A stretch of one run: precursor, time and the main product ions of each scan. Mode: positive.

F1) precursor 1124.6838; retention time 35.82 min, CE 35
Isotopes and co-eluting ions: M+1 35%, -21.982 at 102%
1066.5793;999
1065.5817;463
1106.6591;220
1105.6494;120
995.6162;66
1096.7583;38
994.6274;37
1038.6061;33
1067.6130;32

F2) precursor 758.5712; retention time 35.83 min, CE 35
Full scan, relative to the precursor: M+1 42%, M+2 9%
502.2523;999
496.5740;362
520.2698;324
495.8999;318
704.9403;155
617.2242;108
713.2050;70
478.5405;66
620.2202;58

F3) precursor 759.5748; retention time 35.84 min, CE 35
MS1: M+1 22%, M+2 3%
496.4243;999
479.1351;540
478.4003;519
726.5419;492
502.4620;454
733.1727;346
663.1053;310
520.1569;213
728.4363;188
448.2542;186

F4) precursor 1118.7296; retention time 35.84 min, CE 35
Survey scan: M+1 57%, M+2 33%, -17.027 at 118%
1082.8643;999
1041.2352;488
515.3187;413
870.3917;376
665.3438;295
622.4647;179
724.8669;155

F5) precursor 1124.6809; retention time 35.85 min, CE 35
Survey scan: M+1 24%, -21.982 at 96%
1066.6193;999
1106.6462;256
1065.7512;164
995.5554;67
1067.6035;46
1105.9415;44
1038.7275;30
1096.7421;28
994.7883;24
864.4608;21

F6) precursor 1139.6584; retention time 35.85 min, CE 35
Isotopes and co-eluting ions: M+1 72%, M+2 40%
1081.5452;999
1121.5486;372
1010.5264;37
1053.5574;33
1111.6337;29
1082.5339;23

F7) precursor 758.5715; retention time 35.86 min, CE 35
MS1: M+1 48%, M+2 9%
502.4381;999
740.4902;457
496.4161;315
703.5071;180
520.4567;170
722.7653;163
731.2288;159
618.0666;134
242.2886;125
265.1468;96

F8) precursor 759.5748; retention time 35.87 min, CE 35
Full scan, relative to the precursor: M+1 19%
502.5004;999
496.3923;874
478.3720;842
520.3829;620
479.4766;562
497.5144;420
701.4833;388
575.3020;286
541.8110;174
618.7367;134

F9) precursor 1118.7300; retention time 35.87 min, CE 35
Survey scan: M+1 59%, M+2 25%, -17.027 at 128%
870.0162;999
535.1896;248
862.3230;224
779.1125;188
760.7483;170
1099.9617;164
1066.1646;137
778.4359;106
665.6147;106
502.4109;102

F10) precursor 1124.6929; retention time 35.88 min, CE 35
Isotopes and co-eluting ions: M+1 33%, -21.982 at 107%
1066.5973;999
1065.6230;613
1106.6014;242
1105.6627;128
995.5706;72
994.5956;56
1038.7131;42
1096.5691;41
1067.5613;33
1095.5685;25

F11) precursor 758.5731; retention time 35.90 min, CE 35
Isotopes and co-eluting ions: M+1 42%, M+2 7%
502.4246;999
496.5444;686
419.2502;406
580.6103;390
573.2763;353
703.2229;239
478.3452;172
624.3734;136
519.9601;98
617.4108;56

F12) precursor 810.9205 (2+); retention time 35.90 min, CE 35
736.2823;999
736.9709;882
679.7689;545
680.4484;332
1164.4800;328
788.1274;315
666.0912;263
722.6955;203
1165.4990;169
1065.4932;147

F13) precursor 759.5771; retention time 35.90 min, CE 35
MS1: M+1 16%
503.4738;999
479.2837;787
502.5143;646
496.0643;568
482.3894;312
478.3979;299
447.0746;144
497.4587;128
575.3209;110
733.3694;90

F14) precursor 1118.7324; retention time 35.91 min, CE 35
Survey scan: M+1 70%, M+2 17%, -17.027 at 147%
1058.2441;999
1100.5549;747
1072.4360;446
690.2973;414
794.9031;247

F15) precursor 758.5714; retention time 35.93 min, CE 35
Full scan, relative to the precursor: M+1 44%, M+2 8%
502.3870;999
478.5225;337
496.5142;308
749.8057;184
490.1531;182
660.4036;143
250.8975;134
740.1717;95
520.3381;90
552.7231;86

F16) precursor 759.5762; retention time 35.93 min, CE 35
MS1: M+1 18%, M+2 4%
502.3033;999
496.6013;988
478.4086;977
503.2313;886
521.5719;354
497.2598;329
576.2905;191
575.4755;120
733.1822;70
391.9221;46

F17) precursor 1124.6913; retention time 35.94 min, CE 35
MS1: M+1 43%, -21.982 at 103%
1066.6387;999
1106.5647;255
1065.7273;119
995.6355;47
1038.6029;39
1067.5576;39
1096.7881;35
994.9860;21

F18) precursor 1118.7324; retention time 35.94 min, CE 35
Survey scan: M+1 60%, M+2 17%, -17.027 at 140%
1100.1777;999
1082.4509;770
794.6046;745
870.2048;690
630.3809;609
502.2913;502
1090.1761;442
397.3045;307
780.5418;261
765.9846;219

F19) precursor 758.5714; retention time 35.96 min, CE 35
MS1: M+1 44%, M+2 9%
502.4913;999
496.4760;327
575.8689;255
737.3238;222
670.3640;186
577.9807;157
474.2391;119
618.6861;72
520.3710;56

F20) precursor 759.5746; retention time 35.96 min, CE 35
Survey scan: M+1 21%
502.1641;999
478.2195;775
497.4497;411
496.3601;281
506.0294;229
503.1332;224
460.7038;216
733.3227;206
479.3732;199
521.1833;169

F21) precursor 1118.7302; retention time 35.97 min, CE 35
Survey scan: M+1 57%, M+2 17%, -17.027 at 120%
721.5995;999
977.3866;687
1099.5731;503
779.2349;495
780.9453;480
869.3837;411
1100.4990;347
1086.7319;341
948.9132;170
930.5820;135

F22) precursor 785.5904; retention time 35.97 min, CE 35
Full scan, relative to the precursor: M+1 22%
559.0137;999
502.3368;511
521.5667;479
451.9803;450
503.2584;263
267.2356;236
478.3026;216
482.9505;165
602.3220;164
764.7802;162

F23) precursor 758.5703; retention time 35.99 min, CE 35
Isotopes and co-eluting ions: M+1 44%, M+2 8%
502.2869;999
478.3940;345
520.5012;134
739.8018;131
575.4299;114
443.4215;80
741.2039;75
586.7734;73
672.5954;72
496.0822;48

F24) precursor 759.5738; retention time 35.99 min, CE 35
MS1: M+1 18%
502.5333;999
496.4549;888
497.4614;229
503.3730;173
701.5461;110
478.4894;84
588.1131;78
656.9374;78
741.3859;64
324.3442;60

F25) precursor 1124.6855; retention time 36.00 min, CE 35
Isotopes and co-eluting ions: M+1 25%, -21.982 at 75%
1066.5723;999
1065.5591;419
1106.6589;246
1105.7229;105
995.5889;60
1096.7141;38
994.7695;37
1038.6915;32
1067.6523;26
1037.8789;20

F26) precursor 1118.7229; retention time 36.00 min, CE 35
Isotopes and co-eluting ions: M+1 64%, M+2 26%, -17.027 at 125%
938.3389;999
999.2166;975
870.4830;542
1068.6117;499
633.5673;447
988.9213;331
873.9709;297
502.2810;177

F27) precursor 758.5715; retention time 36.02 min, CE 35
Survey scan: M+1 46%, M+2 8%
502.4337;999
478.4353;884
496.3512;519
709.9631;252
532.8726;197
746.2991;177
504.7101;141
627.7878;132
646.0176;124
551.2365;119

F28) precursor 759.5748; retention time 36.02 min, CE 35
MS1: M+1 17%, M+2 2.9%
496.4435;999
663.3595;769
628.7918;631
497.5278;563
502.3226;505
503.0106;262
322.9941;195
336.2341;166
478.4826;138
618.5258;85

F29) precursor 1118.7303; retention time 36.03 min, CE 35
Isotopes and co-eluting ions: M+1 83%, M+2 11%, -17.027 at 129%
1072.0701;999
869.4725;408
1068.9314;344
610.4730;303
663.4301;279
711.8195;262
1020.1055;248
486.2013;235
862.2123;194
1082.6089;146

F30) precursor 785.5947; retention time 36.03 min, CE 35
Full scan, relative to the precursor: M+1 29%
767.4956;999
692.5750;990
537.4721;833
502.2502;766
538.3448;645
711.4083;450
504.7584;446
698.7464;445
441.9423;379
536.3895;323

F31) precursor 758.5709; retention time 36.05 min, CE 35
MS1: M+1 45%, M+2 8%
502.2921;999
496.4260;595
738.1429;285
520.3891;139
575.4915;136
740.7591;125
512.2701;87
443.2706;64
697.2144;45

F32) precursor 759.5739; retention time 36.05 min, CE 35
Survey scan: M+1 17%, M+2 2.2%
502.3865;999
478.4065;930
496.3167;633
503.3688;364
497.2224;328
479.3197;267
520.5185;232
250.0075;178
504.0686;81
511.1130;75

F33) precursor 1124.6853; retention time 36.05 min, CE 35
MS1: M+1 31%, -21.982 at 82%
1066.5984;999
1065.5648;862
1106.6353;263
1105.6724;208
995.5449;73
994.5271;65
1096.7230;36
1095.6418;35
1038.6169;32
1067.5914;31

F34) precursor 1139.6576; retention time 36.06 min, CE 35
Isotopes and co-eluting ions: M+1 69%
1081.5594;999
1121.5547;409
1010.5635;43
1082.6093;37
1111.5093;28
1053.5183;27

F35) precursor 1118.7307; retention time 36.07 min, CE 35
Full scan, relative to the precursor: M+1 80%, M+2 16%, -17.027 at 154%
1074.8303;999
1016.0936;319
1059.5376;250
1058.4475;177
1033.0188;144
651.5662;87

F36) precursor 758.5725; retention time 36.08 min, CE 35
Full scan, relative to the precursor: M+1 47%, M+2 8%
502.4724;999
496.3834;527
478.4493;430
422.1277;206
575.2045;135
719.8687;106
480.1782;91
740.6801;88
617.6160;68
586.1216;57

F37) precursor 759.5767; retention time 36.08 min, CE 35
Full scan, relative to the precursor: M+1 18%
496.3176;999
502.2260;809
478.4507;663
503.1942;557
497.2491;389
576.7148;320
579.0801;302
479.3176;249
355.1253;168
720.5397;118

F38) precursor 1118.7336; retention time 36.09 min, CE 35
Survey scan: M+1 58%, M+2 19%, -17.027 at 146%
595.6290;999
1063.0264;772
897.7004;467
1043.5935;374
1100.5283;352
516.9747;235
870.4346;175

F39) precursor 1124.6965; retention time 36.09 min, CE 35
1066.5940;999
1065.7053;270
1106.6377;255
995.5479;60
1105.7822;59
1096.5789;46
1067.5735;41
1038.6011;39
864.5040;24

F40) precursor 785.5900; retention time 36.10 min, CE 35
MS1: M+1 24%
502.4870;999
519.6752;645
537.5511;533
503.4062;400
602.2190;393
714.4534;356
478.4685;303
621.0810;253
521.7280;241
644.3546;238

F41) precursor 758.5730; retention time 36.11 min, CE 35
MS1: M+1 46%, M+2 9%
502.3002;999
496.3466;769
478.4983;682
737.3595;489
592.5767;245
254.9341;175
699.5654;160
575.4847;114
495.1291;100
564.2855;85

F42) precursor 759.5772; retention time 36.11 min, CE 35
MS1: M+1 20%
496.6694;999
502.4988;727
503.4023;354
497.6824;229
478.3719;151
719.7476;78
522.4893;75
741.5141;75
678.5162;72
302.1683;66

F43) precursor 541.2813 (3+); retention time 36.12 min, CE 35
736.4938;999
491.3704;111
509.7633;77
525.7336;46
497.9783;40
680.0312;40
737.4009;23

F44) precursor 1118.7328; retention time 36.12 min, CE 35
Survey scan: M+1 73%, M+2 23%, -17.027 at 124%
962.4379;999
750.4751;978
1091.7028;795
870.5251;444
1100.7437;256

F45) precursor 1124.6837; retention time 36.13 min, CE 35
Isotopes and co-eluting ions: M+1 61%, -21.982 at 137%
1066.5315;999
1106.6060;240
995.5424;67
1067.6121;48
1038.4978;35
1096.5488;29

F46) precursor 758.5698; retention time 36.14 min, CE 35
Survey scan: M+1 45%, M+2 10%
502.2888;999
478.3776;638
704.3156;466
496.3561;453
575.5174;231
573.2582;105
498.5291;48

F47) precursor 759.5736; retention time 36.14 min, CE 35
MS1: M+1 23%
496.2513;999
502.3901;980
478.4909;666
497.4596;385
504.1951;229
539.7706;170
521.2925;149
575.5878;137
715.6087;111
281.3188;88

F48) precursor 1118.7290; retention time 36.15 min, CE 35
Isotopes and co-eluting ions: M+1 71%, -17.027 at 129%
592.4757;999
934.6667;759
981.6255;452
1100.3662;443
887.8909;380
639.2449;284
926.8660;188

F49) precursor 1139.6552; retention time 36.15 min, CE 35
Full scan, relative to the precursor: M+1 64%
1081.5105;999
1121.5382;366
1010.5625;43
1082.5637;32
1053.5581;32
1111.5840;23

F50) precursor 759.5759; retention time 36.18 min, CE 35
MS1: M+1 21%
503.6028;999
496.1158;769
502.4064;622
497.2590;528
478.3597;211
444.2559;180
697.2239;159
723.1851;119
576.3288;112
521.1172;72

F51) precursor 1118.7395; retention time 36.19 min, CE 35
1058.2175;999
821.0068;698
1063.3514;494
982.4078;491
866.5524;419
1100.6932;331

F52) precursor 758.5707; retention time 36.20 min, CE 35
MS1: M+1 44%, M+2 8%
502.5142;999
478.5196;468
596.3550;219
419.0232;145
520.2956;124
496.8155;122
519.6833;114
636.3843;92
573.2802;73

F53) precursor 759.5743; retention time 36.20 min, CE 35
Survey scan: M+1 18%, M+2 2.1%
497.3278;999
496.3848;976
503.4477;914
478.1810;738
502.5338;601
596.1528;491
429.9828;241
342.7987;200
576.6091;189
635.2733;158

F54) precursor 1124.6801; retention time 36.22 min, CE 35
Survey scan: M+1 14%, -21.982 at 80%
1066.6172;999
1065.8031;402
1106.5830;279
995.5607;84
1105.5739;54
1038.5713;47
1067.5903;39
1096.6829;38
994.5050;27
864.4818;20

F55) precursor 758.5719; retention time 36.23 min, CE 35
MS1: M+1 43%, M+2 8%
496.5425;999
502.2805;648
478.4221;360
575.4558;280
596.5483;174
698.2669;123
502.9817;107
269.9762;104
740.2487;81
573.7592;55

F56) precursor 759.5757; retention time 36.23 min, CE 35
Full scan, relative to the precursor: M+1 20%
502.3774;999
496.4307;715
478.3840;433
503.5919;410
497.4634;334
631.3325;240
583.0789;126
479.8307;82
576.4911;58
547.5635;51

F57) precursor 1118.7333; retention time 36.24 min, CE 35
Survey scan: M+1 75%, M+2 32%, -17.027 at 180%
887.5906;999
890.3519;888
956.8625;677
486.2968;428
1101.5295;267
1005.6692;263
666.4207;196
988.7559;175
691.2347;82

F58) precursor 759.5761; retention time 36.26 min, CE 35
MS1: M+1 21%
502.3669;999
497.3938;910
496.5020;825
478.4639;730
576.3100;283
479.1462;256
470.9320;219
503.3594;204
431.0018;187
419.4870;175

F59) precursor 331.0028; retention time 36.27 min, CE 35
252.9458;999
254.9138;513
177.0571;189
175.0130;102
99.0069;71
253.9818;24

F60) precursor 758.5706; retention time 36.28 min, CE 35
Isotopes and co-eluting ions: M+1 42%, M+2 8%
502.2806;999
478.4479;626
496.4371;326
726.4748;224
626.1105;143
581.0336;126
520.6458;120
696.9207;117
575.6404;110
616.7084;59

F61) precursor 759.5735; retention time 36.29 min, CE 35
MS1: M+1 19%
503.3314;999
502.1299;535
575.1556;359
478.2416;289
520.8564;289
496.3215;265
699.9926;215
654.9988;192
453.0439;161
479.1511;128

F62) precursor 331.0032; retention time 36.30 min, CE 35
252.9882;999
254.9611;534
177.0089;223
174.9020;101
98.9430;70
312.2701;29

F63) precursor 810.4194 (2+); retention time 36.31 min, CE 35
736.5630;999
679.8119;234
680.6002;232
1164.4717;171
788.0809;163
722.4921;118
665.9512;117
1165.4910;91
1065.4314;80
1221.4354;78

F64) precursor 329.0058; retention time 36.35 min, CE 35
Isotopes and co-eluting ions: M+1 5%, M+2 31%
252.9222;999
250.9313;471
175.0163;202
177.0197;97
98.9985;63

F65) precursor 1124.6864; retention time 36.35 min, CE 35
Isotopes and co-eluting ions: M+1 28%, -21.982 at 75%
1066.6042;999
1065.6294;549
1106.6161;281
1105.6605;126
995.6018;66
994.5939;37
1096.5640;37
1038.6078;37
1067.5659;30
1037.7380;29

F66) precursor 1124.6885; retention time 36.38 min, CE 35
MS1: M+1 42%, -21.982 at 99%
1066.6477;999
1065.7354;324
1106.6373;222
995.5989;60
1105.7878;58
1067.6729;42
1096.7069;37
994.7020;32
1038.5952;25

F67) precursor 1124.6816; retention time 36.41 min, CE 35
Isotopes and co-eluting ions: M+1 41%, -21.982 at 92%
1066.6179;999
1065.7673;340
1106.6499;273
995.5845;92
1105.8110;56
1038.5806;49
1096.6604;43
1067.5886;29
864.5042;23
994.5334;23

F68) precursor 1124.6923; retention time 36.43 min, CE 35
1066.6060;999
1065.6522;385
1106.6248;253
1105.6553;81
995.6143;72
1096.6331;36
1038.6440;35
994.6589;31
1067.6100;26
1062.7444;23

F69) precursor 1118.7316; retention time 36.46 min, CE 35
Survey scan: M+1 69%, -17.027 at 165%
955.1580;999
994.6277;607
680.4218;498
1060.5952;473
869.6278;403
1063.2836;403
1073.7175;346
665.0736;329
711.9333;194
496.5777;157

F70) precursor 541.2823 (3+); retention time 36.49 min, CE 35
736.5438;999
491.3787;149
509.7119;76
525.7092;53
497.8808;44
679.7393;27

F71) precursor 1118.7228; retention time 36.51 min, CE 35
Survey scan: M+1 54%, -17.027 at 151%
842.6205;999
1091.8220;867
609.4393;653
586.4702;506
496.0976;480
1099.9747;461

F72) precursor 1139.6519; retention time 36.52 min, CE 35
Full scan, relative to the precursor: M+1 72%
1081.5366;999
1121.5679;393
1010.5981;35
1082.5045;34
1111.6558;25
1053.6401;23

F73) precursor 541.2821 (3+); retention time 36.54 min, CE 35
736.5268;999
491.3962;137
509.7646;81
525.6862;67
497.8284;41
679.9667;41
582.8806;21

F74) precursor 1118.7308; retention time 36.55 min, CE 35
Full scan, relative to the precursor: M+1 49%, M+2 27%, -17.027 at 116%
862.1162;999
680.8281;620
1100.6431;408
679.3225;388
1082.2095;345
915.3138;296
818.6615;220
666.6100;126
870.2850;101
964.2050;101

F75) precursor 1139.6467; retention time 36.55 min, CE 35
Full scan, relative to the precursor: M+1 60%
1081.5074;999
1121.5883;370
1010.5416;35
1053.5386;33
1111.6779;23
1082.5221;23

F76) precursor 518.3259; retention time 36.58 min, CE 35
500.4286;999
184.0708;328

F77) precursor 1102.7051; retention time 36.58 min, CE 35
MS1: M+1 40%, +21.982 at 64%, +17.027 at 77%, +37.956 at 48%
666.3110;999
665.2731;723
1084.5247;478
648.3053;314
1044.3755;252
647.2736;203
485.2116;169
486.3183;148
608.3069;87
971.3889;83

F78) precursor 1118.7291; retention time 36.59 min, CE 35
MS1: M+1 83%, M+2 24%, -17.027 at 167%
956.5800;999
643.0687;821
524.2899;732
1025.1714;364

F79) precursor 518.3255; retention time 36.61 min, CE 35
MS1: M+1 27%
500.3378;999
184.0434;352

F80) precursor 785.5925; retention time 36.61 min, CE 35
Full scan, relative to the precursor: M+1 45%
767.3992;999
502.3355;710
505.2273;519
478.7741;388
271.0442;376
725.5020;369
650.5327;285
711.7062;271
319.3533;252
553.1497;247

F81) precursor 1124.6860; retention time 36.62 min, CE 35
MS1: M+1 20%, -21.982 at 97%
1066.6191;999
1106.5330;266
1065.7659;185
995.5806;70
1038.6650;43
1067.7166;40
1096.5500;36
994.6377;29

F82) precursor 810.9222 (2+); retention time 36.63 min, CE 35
736.3345;999
736.9650;920
680.0397;907
788.1108;310
1164.4752;294
666.0125;270
722.5917;184
1165.5256;159
793.5821;141
1065.4307;133

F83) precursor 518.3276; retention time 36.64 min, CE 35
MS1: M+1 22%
500.3549;999
184.0512;366

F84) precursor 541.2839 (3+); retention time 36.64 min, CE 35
736.4996;999
491.3076;117
509.7392;80
525.6813;76
680.0731;65
497.9080;39
582.8133;21

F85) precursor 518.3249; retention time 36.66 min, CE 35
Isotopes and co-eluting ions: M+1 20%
500.3121;999
184.0727;394

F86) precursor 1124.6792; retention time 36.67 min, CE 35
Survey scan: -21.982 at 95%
1066.5931;999
1065.6426;427
1106.6274;250
1105.6523;86
995.6865;66
1038.6128;43
994.5610;34
1096.5743;33
1067.6825;21

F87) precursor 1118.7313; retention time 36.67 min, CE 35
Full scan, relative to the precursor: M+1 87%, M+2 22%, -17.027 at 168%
914.5726;999
720.5171;776
956.3617;729
610.1968;447
1065.1243;374
799.2147;247
773.6431;230

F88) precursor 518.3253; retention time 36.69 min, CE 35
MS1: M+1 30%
500.2949;999
184.0355;335

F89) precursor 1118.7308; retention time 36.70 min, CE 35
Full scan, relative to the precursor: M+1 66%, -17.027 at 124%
1014.7327;999
610.6353;937
339.1519;661
1100.8088;544
508.8462;387
890.0354;147
872.4519;122

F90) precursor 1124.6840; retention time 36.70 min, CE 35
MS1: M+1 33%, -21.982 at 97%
1066.5988;999
1065.5730;828
1106.6075;254
1105.6243;193
995.5498;72
994.5417;64
1038.6014;42
1096.6508;40
1037.6354;31
1067.5330;30

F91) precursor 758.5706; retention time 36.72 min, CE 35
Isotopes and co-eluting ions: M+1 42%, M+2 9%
502.4406;999
496.2433;277
478.4214;260
520.1880;162
576.6699;122
371.3109;98
740.6912;81
575.4348;59
504.1194;46
503.0480;26

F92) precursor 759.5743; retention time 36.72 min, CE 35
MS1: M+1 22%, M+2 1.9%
478.3171;999
496.3867;890
503.3955;773
497.2346;687
502.5035;627
723.2602;559
550.4693;469
479.2476;443
319.1457;281
575.6575;213

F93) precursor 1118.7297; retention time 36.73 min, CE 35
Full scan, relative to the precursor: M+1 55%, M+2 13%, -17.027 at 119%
681.4788;999
1090.5143;815
650.4948;762
632.3286;689
1068.1299;683
1028.0813;596
795.3011;402

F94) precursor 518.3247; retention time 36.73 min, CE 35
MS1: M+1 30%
500.2834;999
184.0556;351

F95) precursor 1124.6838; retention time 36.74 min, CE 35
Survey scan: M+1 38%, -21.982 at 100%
1066.6781;999
1106.5811;308
1066.0005;272
995.6591;82
1038.5879;43
864.3754;38
1067.6667;36
1096.5847;34

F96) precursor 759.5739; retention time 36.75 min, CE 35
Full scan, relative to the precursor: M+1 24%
496.4316;999
501.7272;432
503.3943;228
502.3372;213
478.4435;175
479.2809;116
423.2108;84
575.2303;67
521.4740;57
597.1554;49

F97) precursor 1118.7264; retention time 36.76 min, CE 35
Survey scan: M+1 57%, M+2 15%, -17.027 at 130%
1100.7301;999
681.1461;655
508.2551;371
502.4537;368
429.2153;322

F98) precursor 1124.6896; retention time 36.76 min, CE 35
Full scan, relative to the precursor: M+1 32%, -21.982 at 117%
1066.6265;999
1065.5591;795
1106.6174;237
1105.6385;175
995.5798;62
994.6160;60
1038.5901;38
1096.6167;30
1037.5734;29
863.5203;28

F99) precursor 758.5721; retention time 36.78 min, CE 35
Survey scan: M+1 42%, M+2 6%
502.5332;999
665.7649;444
496.5322;345
575.3456;306
478.5281;257
741.4275;184
371.4197;76
520.4357;65
740.5856;42
414.9412;42

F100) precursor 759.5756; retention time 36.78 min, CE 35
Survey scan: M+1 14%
502.5072;999
496.3512;749
497.4487;665
478.5483;260
618.7321;188
605.5634;86
521.7955;86
576.6265;80
389.2793;63
741.1842;36

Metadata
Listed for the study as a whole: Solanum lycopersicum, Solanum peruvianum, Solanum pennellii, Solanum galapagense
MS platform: LTQ-FT (Thermo Fisher Scientific)
Sample: organism: Solanum galapagense; tissue: fruit; cultivar: LA1408
Study: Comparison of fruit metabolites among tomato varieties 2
